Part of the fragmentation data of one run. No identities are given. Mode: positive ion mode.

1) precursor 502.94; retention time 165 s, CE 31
* 177.20[246]
* 178.18[27]
* 205.01[238]
* 206.04[27]
* 332.64[29]
* 333.28[138]
* 334.33[32]
* 350.24[32]
* 442.77[33]
* 447.33[970]
* 449.28[34]
* 451.83[999]
* 483.84[77]
* 488.54[37]
* 489.89[30]
* 494.04[88]

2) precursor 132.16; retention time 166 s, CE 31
* 86.13[999]

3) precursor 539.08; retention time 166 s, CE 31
* 377.21[999]

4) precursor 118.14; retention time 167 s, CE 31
* 72.12[999]

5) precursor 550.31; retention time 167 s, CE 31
* 215.17[107]
* 243.07[195]
* 244.23[28]
* 317.28[43]
* 344.19[21]
* 408.85[21]
* 446.20[23]
* 457.62[28]
* 463.54[137]
* 500.73[43]
* 506.46[28]
* 510.23[23]
* 510.87[21]
* 523.44[60]
* 525.96[34]
* 528.33[82]
* 529.18[84]
* 532.33[206]
* 536.83[48]
* 537.68[52]
* 538.33[999]
* 539.60[29]

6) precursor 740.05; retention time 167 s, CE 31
* 235.18[199]
* 236.20[45]
* 263.06[201]
* 334.15[54]
* 449.25[101]
* 551.56[31]
* 560.27[51]
* 569.44[48]
* 578.13[60]
* 606.52[39]
* 630.30[42]
* 633.13[36]
* 635.03[29]
* 638.49[56]
* 644.71[999]
* 645.63[147]
* 656.74[38]
* 663.91[86]
* 664.65[93]
* 669.92[221]
* 670.77[31]
* 674.27[887]
* 675.31[150]
* 681.68[456]
* 687.44[197]
* 692.26[115]
* 698.85[32]
* 699.48[96]
* 701.62[30]
* 702.91[61]
* 720.92[48]
* 724.83[64]
* 727.39[36]
* 728.45[42]
* 730.57[46]
* 731.29[56]

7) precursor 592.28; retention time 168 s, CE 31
* 235.22[215]
* 263.14[195]
* 264.23[28]
* 334.12[31]
* 426.15[92]
* 427.37[25]
* 431.19[29]
* 434.62[39]
* 435.41[29]
* 440.13[50]
* 448.57[125]
* 449.22[79]
* 449.98[28]
* 457.44[62]
* 483.92[999]
* 485.46[36]
* 504.12[79]
* 505.28[36]
* 511.52[233]
* 512.87[80]
* 515.89[111]
* 526.83[44]
* 535.92[32]
* 539.42[33]
* 552.53[127]
* 553.92[26]
* 559.32[85]
* 563.55[26]
* 566.96[134]
* 567.88[23]
* 569.30[54]
* 577.25[30]
* 578.23[54]
* 579.28[25]
* 579.95[49]
* 582.48[47]

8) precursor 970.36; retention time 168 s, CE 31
* 891.43[119]
* 893.39[140]
* 897.30[226]
* 898.33[97]
* 902.27[97]
* 907.47[99]
* 908.81[97]
* 912.94[114]
* 914.12[129]
* 916.64[192]
* 917.76[141]
* 920.47[142]
* 921.37[121]
* 922.44[182]
* 923.45[98]
* 924.27[124]
* 926.03[364]
* 926.94[187]
* 929.63[672]
* 930.49[162]
* 931.58[110]
* 934.91[148]
* 937.04[305]
* 938.09[165]
* 940.14[351]
* 940.95[323]
* 943.82[999]
* 944.67[579]
* 947.26[395]
* 948.25[155]
* 950.53[122]
* 954.24[160]
* 956.18[107]
* 957.64[358]
* 958.63[147]
* 959.60[390]

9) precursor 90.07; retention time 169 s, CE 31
* 58.14[31]
* 59.66[30]
* 61.15[274]
* 62.02[821]
* 72.09[999]
* 73.18[59]
* 90.17[23]

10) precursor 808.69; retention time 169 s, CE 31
* 623.70[63]
* 630.69[48]
* 694.41[31]
* 708.75[57]
* 753.20[35]
* 761.93[49]
* 764.45[64]
* 765.83[44]
* 767.45[52]
* 768.66[60]
* 770.94[75]
* 772.19[160]
* 774.74[141]
* 775.67[50]
* 776.62[126]
* 777.32[31]
* 778.23[63]
* 779.36[83]
* 780.70[66]
* 781.81[190]
* 783.86[327]
* 784.71[118]
* 785.90[134]
* 786.94[999]
* 788.97[164]
* 789.76[130]
* 791.60[35]
* 792.28[41]
* 793.29[46]
* 794.19[81]
* 795.06[144]
* 795.91[69]
* 797.06[83]
* 798.12[187]
* 799.28[91]
* 800.18[33]

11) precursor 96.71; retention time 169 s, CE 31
* 55.16[321]
* 55.96[188]
* 67.10[45]
* 69.16[851]
* 79.12[999]

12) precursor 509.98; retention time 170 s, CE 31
* 177.07[286]
* 178.16[28]
* 205.04[233]
* 206.09[50]
* 333.18[150]
* 334.20[39]
* 449.33[88]
* 454.44[999]
* 455.39[31]
* 458.77[829]
* 481.27[22]
* 493.50[71]
* 496.83[71]
* 501.21[129]

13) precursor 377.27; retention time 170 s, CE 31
* 243.08[999]
* 244.13[120]
* 359.20[151]
* 360.21[30]

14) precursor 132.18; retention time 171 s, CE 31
* 86.25[999]

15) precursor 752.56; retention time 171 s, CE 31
* 300.11[188]
* 368.39[186]
* 377.35[177]
* 432.59[382]
* 496.43[198]
* 502.68[198]
* 597.30[281]
* 600.86[188]
* 615.57[178]
* 635.67[261]
* 638.20[297]
* 655.48[265]
* 680.06[243]
* 681.37[208]
* 683.31[224]
* 685.71[228]
* 695.73[437]
* 697.07[258]
* 702.43[434]
* 709.49[259]
* 712.74[198]
* 713.82[474]
* 715.33[245]
* 720.40[378]
* 723.48[283]
* 729.93[213]
* 733.52[201]
* 734.41[461]
* 735.65[743]
* 736.42[714]
* 738.24[370]
* 739.11[999]
* 739.96[441]
* 740.71[583]
* 741.99[484]
* 742.87[352]

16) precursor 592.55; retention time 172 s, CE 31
* 181.14[28]
* 217.16[48]
* 245.05[167]
* 341.18[23]
* 359.21[41]
* 416.24[44]
* 417.17[28]
* 483.98[73]
* 500.31[26]
* 526.96[90]
* 528.03[23]
* 531.05[72]
* 531.67[248]
* 546.15[47]
* 553.27[74]
* 559.38[999]
* 563.27[74]
* 572.65[30]
* 573.50[22]
* 574.82[37]
* 576.95[47]
* 578.67[67]
* 579.30[276]
* 583.49[370]

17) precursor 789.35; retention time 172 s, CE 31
* 319.24[94]
* 416.14[133]
* 518.32[102]
* 527.12[125]
* 528.18[80]
* 536.12[185]
* 545.20[115]
* 546.20[155]
* 563.10[159]
* 592.68[195]
* 656.29[73]
* 670.17[109]
* 673.34[163]
* 674.27[185]
* 675.35[66]
* 691.29[317]
* 696.71[93]
* 702.04[211]
* 708.07[640]
* 725.08[351]
* 737.97[184]
* 739.18[150]
* 744.00[288]
* 745.27[434]
* 746.07[119]
* 751.15[381]
* 754.41[70]
* 755.14[98]
* 760.70[141]
* 762.81[90]
* 768.48[77]
* 769.62[93]
* 771.70[140]
* 774.44[80]
* 777.57[999]
* 778.43[324]

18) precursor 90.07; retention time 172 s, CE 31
* 57.05[30]
* 60.22[52]
* 61.31[269]
* 62.03[537]
* 71.07[40]
* 72.11[999]
* 73.18[34]
* 90.12[27]

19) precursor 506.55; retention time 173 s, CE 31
* 177.19[325]
* 178.23[39]
* 205.09[360]
* 206.17[50]
* 333.09[170]
* 334.19[39]
* 350.30[62]
* 430.61[22]
* 445.34[20]
* 446.70[26]
* 449.29[56]
* 450.57[364]
* 451.17[693]
* 452.00[29]
* 455.35[999]
* 471.98[37]
* 487.71[22]
* 488.55[83]
* 490.88[22]
* 492.08[30]
* 494.63[37]
* 495.42[99]
* 496.69[32]
* 497.65[76]
* 498.35[26]

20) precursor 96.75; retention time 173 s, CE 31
* 54.95[226]
* 56.16[45]
* 67.23[173]
* 68.28[31]
* 69.09[951]
* 79.14[999]
* 96.88[61]

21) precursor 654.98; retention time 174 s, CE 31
* 201.03[52]
* 250.13[28]
* 278.13[37]
* 377.28[67]
* 461.11[25]
* 478.18[62]
* 483.99[232]
* 511.67[105]
* 515.84[54]
* 532.33[35]
* 552.89[30]
* 559.20[108]
* 560.12[51]
* 566.93[44]
* 569.37[48]
* 577.18[135]
* 578.18[23]
* 582.54[38]
* 591.98[46]
* 595.74[146]
* 605.46[49]
* 611.29[104]
* 612.11[24]
* 613.39[37]
* 614.44[27]
* 615.05[63]
* 623.59[42]
* 627.54[71]
* 630.25[87]
* 631.24[73]
* 632.50[30]
* 633.44[39]
* 638.81[37]
* 644.55[999]
* 645.21[525]
* 645.88[65]

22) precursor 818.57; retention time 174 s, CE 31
* 278.08[40]
* 377.30[66]
* 460.09[93]
* 461.22[41]
* 478.12[141]
* 514.15[44]
* 542.12[70]
* 559.24[151]
* 560.27[124]
* 577.12[119]
* 578.24[59]
* 613.21[51]
* 630.31[81]
* 631.38[45]
* 644.75[471]
* 645.60[68]
* 648.31[78]
* 664.63[68]
* 681.72[73]
* 687.27[62]
* 736.51[124]
* 755.51[356]
* 756.53[65]
* 763.27[79]
* 763.89[112]
* 764.59[75]
* 767.83[107]
* 768.48[999]
* 769.79[75]
* 776.05[40]
* 780.94[43]
* 793.42[536]
* 794.29[106]
* 795.46[39]
* 805.35[130]
* 806.42[49]

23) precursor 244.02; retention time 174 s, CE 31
* 198.00[999]
* 198.99[61]
* 226.90[106]

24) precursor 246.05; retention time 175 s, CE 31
* 199.03[87]
* 200.00[999]
* 201.04[65]
* 228.92[95]

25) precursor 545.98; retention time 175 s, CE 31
* 173.19[96]
* 187.09[40]
* 201.00[90]
* 278.09[127]
* 289.09[53]
* 316.24[49]
* 324.82[113]
* 371.19[42]
* 387.78[49]
* 404.90[39]
* 412.77[78]
* 430.12[58]
* 442.38[123]
* 446.53[43]
* 447.24[41]
* 453.54[41]
* 460.19[48]
* 476.64[248]
* 478.10[134]
* 483.83[999]
* 498.68[156]
* 502.39[211]
* 503.73[85]
* 511.43[643]
* 512.11[165]
* 513.21[61]
* 515.91[671]
* 518.25[99]
* 521.90[564]
* 525.38[379]
* 526.18[53]
* 527.31[41]
* 532.50[524]
* 536.05[785]
* 536.93[126]
* 537.87[41]

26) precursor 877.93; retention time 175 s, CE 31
* 513.39[93]
* 518.02[506]
* 599.81[101]
* 649.51[375]
* 665.73[471]
* 683.89[102]
* 687.36[82]
* 693.46[706]
* 694.97[98]
* 698.99[213]
* 717.09[198]
* 717.79[83]
* 720.43[115]
* 726.47[999]
* 727.58[125]
* 783.35[157]
* 784.11[95]
* 791.57[429]
* 792.23[412]
* 801.65[144]
* 806.13[90]
* 813.31[82]
* 815.14[116]
* 816.10[105]
* 824.75[443]
* 825.74[170]
* 830.58[199]
* 831.23[270]
* 832.24[187]
* 833.14[278]
* 838.37[89]
* 839.44[122]
* 841.00[266]
* 848.36[131]
* 852.72[148]
* 863.19[379]

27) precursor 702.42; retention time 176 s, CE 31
* 396.06[40]
* 414.23[35]
* 495.07[23]
* 507.03[24]
* 513.36[53]
* 518.11[83]
* 519.08[41]
* 567.56[46]
* 582.46[25]
* 592.97[31]
* 600.04[77]
* 605.41[29]
* 622.98[22]
* 631.48[52]
* 640.30[23]
* 641.95[22]
* 644.42[46]
* 645.19[36]
* 649.62[94]
* 650.54[37]
* 651.21[24]
* 658.05[24]
* 661.73[27]
* 664.72[327]
* 665.63[999]
* 666.43[223]
* 667.33[104]
* 679.05[65]
* 682.35[118]
* 684.17[184]
* 685.07[30]
* 686.26[24]
* 687.30[31]
* 687.96[36]
* 692.26[23]
* 693.14[210]

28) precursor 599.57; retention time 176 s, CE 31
* 199.12[27]
* 217.05[72]
* 244.39[26]
* 245.11[136]
* 246.20[24]
* 319.20[34]
* 323.07[21]
* 341.04[46]
* 359.13[30]
* 416.22[66]
* 493.15[78]
* 500.24[28]
* 518.21[21]
* 528.18[28]
* 530.40[30]
* 534.02[65]
* 538.23[206]
* 538.95[74]
* 545.24[24]
* 546.15[49]
* 550.14[25]
* 556.27[21]
* 562.14[64]
* 563.07[116]
* 564.24[27]
* 566.28[49]
* 567.06[24]
* 568.79[999]
* 570.64[21]
* 571.54[23]
* 576.09[24]
* 577.86[26]
* 579.78[22]
* 586.13[369]
* 589.38[32]
* 590.54[318]

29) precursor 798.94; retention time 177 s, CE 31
* 416.17[74]
* 518.27[91]
* 528.27[79]
* 535.29[55]
* 545.18[66]
* 546.24[95]
* 549.99[136]
* 563.19[132]
* 605.41[75]
* 606.47[113]
* 656.22[65]
* 673.37[103]
* 674.23[236]
* 675.32[62]
* 679.26[71]
* 691.25[193]
* 692.42[68]
* 711.49[233]
* 712.46[57]
* 717.09[291]
* 717.78[307]
* 739.27[185]
* 746.91[77]
* 747.83[63]
* 753.07[267]
* 754.20[235]
* 755.04[159]
* 760.04[113]
* 760.70[230]
* 764.02[81]
* 772.18[69]
* 781.57[88]
* 783.71[197]
* 786.34[82]
* 787.15[999]
* 788.44[55]

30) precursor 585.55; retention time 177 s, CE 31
* 187.04[56]
* 267.98[33]
* 345.69[151]
* 391.10[33]
* 424.10[37]
* 433.55[159]
* 444.08[184]
* 444.80[60]
* 452.25[48]
* 457.12[49]
* 466.35[110]
* 466.99[38]
* 473.22[32]
* 477.15[55]
* 494.04[50]
* 499.97[140]
* 506.86[37]
* 516.25[36]
* 518.08[999]
* 519.25[101]
* 520.40[190]
* 528.36[45]
* 533.49[93]
* 536.07[73]
* 536.89[178]
* 538.12[460]
* 539.47[40]
* 540.61[197]
* 542.88[99]
* 545.03[259]
* 551.50[91]
* 553.77[35]
* 556.11[66]
* 556.92[34]
* 560.01[45]
* 567.41[46]

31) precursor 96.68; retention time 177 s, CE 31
* 55.10[266]
* 67.18[146]
* 69.10[999]
* 79.09[607]

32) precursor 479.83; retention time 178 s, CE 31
* 217.18[34]
* 245.11[61]
* 259.46[39]
* 268.26[95]
* 282.07[34]
* 282.85[24]
* 323.82[35]
* 328.57[28]
* 329.31[23]
* 332.24[50]
* 337.50[155]
* 338.23[42]
* 346.32[631]
* 416.17[70]
* 426.81[999]
* 449.33[44]
* 454.40[123]
* 458.88[80]
* 465.85[36]
* 468.97[59]

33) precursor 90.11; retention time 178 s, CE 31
* 58.07[27]
* 60.76[123]
* 61.42[276]
* 62.07[591]
* 72.03[999]
* 73.17[46]

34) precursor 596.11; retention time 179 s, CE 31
* 217.18[98]
* 245.08[182]
* 246.09[29]
* 341.01[39]
* 359.21[44]
* 416.17[68]
* 488.60[120]
* 500.23[37]
* 517.79[30]
* 528.18[41]
* 530.57[92]
* 531.55[22]
* 534.84[270]
* 535.58[78]
* 543.04[25]
* 545.19[34]
* 546.24[59]
* 558.06[83]
* 559.08[25]
* 562.49[39]
* 563.34[178]
* 564.07[999]
* 565.08[48]
* 566.69[25]
* 568.64[54]
* 569.67[31]
* 576.55[54]
* 578.08[22]
* 582.06[54]
* 582.85[299]
* 583.98[29]
* 586.95[397]

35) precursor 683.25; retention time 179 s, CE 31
* 235.18[625]
* 236.17[137]
* 263.04[564]
* 263.97[74]
* 333.79[67]
* 437.45[49]
* 449.34[110]
* 450.36[50]
* 493.15[84]
* 528.83[56]
* 550.14[104]
* 560.21[84]
* 562.31[54]
* 563.03[155]
* 568.60[999]
* 569.53[212]
* 578.24[116]
* 600.26[52]
* 604.90[87]
* 605.83[673]
* 611.42[325]
* 612.69[179]
* 613.33[122]
* 617.04[490]
* 617.67[306]
* 633.76[62]
* 642.06[254]
* 644.31[162]
* 647.02[50]
* 648.23[81]
* 660.48[452]
* 667.02[127]
* 669.52[303]
* 671.33[104]
* 673.60[338]
* 674.51[86]

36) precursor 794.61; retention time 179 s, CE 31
* 518.20[96]
* 527.13[120]
* 528.17[87]
* 534.19[96]
* 535.32[80]
* 542.93[121]
* 545.14[105]
* 546.27[87]
* 563.21[178]
* 564.21[84]
* 599.43[106]
* 668.38[88]
* 673.27[125]
* 674.40[323]
* 691.32[178]
* 692.26[81]
* 706.68[109]
* 707.30[211]
* 712.57[430]
* 713.37[386]
* 732.34[183]
* 733.42[84]
* 742.51[160]
* 744.50[87]
* 748.27[253]
* 749.64[327]
* 750.41[157]
* 753.58[94]
* 755.80[396]
* 759.10[94]
* 763.55[81]
* 767.81[177]
* 776.39[148]
* 777.20[130]
* 782.27[999]
* 782.96[456]

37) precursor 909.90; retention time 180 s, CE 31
* 449.15[47]
* 550.12[82]
* 605.44[34]
* 606.63[66]
* 716.44[42]
* 732.27[57]
* 739.13[99]
* 739.94[48]
* 749.33[40]
* 760.20[53]
* 777.02[67]
* 792.83[50]
* 798.92[84]
* 816.76[340]
* 822.37[379]
* 822.98[223]
* 830.29[57]
* 843.27[162]
* 844.31[56]
* 852.29[999]
* 853.25[195]
* 855.45[70]
* 858.43[101]
* 859.55[43]
* 864.18[223]
* 873.48[84]
* 874.51[55]
* 878.45[34]
* 879.26[47]
* 888.94[39]
* 892.08[41]
* 894.71[77]
* 896.24[45]
* 897.83[336]
* 898.53[171]
* 899.16[96]

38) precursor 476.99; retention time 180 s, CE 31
* 217.10[34]
* 245.18[87]
* 259.50[44]
* 268.18[91]
* 281.90[62]
* 323.73[53]
* 328.90[48]
* 332.28[40]
* 333.17[20]
* 337.56[200]
* 338.27[80]
* 346.14[451]
* 346.83[192]
* 350.16[32]
* 416.05[100]
* 418.80[22]
* 423.35[999]
* 426.65[40]
* 449.37[40]
* 450.70[104]
* 451.50[49]
* 455.42[154]
* 459.32[21]
* 466.45[96]

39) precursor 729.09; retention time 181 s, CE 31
* 214.20[84]
* 332.19[140]
* 377.18[633]
* 378.19[103]
* 430.65[88]
* 431.31[191]
* 448.20[251]
* 449.21[87]
* 459.12[182]
* 476.13[395]
* 477.21[71]
* 519.04[66]
* 530.20[120]
* 547.19[194]
* 548.31[77]
* 553.30[151]
* 558.85[182]
* 559.50[993]
* 596.16[364]
* 601.96[274]
* 662.31[154]
* 663.73[115]
* 670.10[670]
* 671.22[146]
* 671.95[68]
* 672.78[66]
* 674.24[65]
* 675.75[999]
* 695.60[73]
* 700.21[115]
* 701.99[72]
* 704.25[94]
* 708.02[562]
* 708.85[421]
* 715.86[323]
* 717.28[121]

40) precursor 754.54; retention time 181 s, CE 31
* 278.21[61]
* 315.14[60]
* 377.23[129]
* 460.22[66]
* 461.19[53]
* 478.12[251]
* 479.17[76]
* 542.21[78]
* 559.31[999]
* 560.43[101]
* 577.24[205]
* 578.24[78]
* 596.10[187]
* 602.16[179]
* 630.40[111]
* 631.32[76]
* 648.15[83]
* 651.11[171]
* 662.09[76]
* 670.05[408]
* 670.98[78]
* 698.72[58]
* 699.77[246]
* 704.01[564]
* 704.67[553]
* 707.47[56]
* 708.27[617]
* 710.18[66]
* 720.03[61]
* 737.08[73]
* 738.88[108]
* 739.56[81]
* 740.77[93]
* 741.64[95]
* 744.62[89]
* 745.28[122]

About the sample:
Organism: Rattus norvegicus
Instrument: Thermo Q Exactive Orbitrap
Material: brain tissue
Method: positive mode, reversed phase C18-PFP
This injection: chromatography: Reversed phase; ACE Excel 2 C18-PFP (100 x 2.1mm, 2um)
Study: Cocaine administration and withdrawal
Repository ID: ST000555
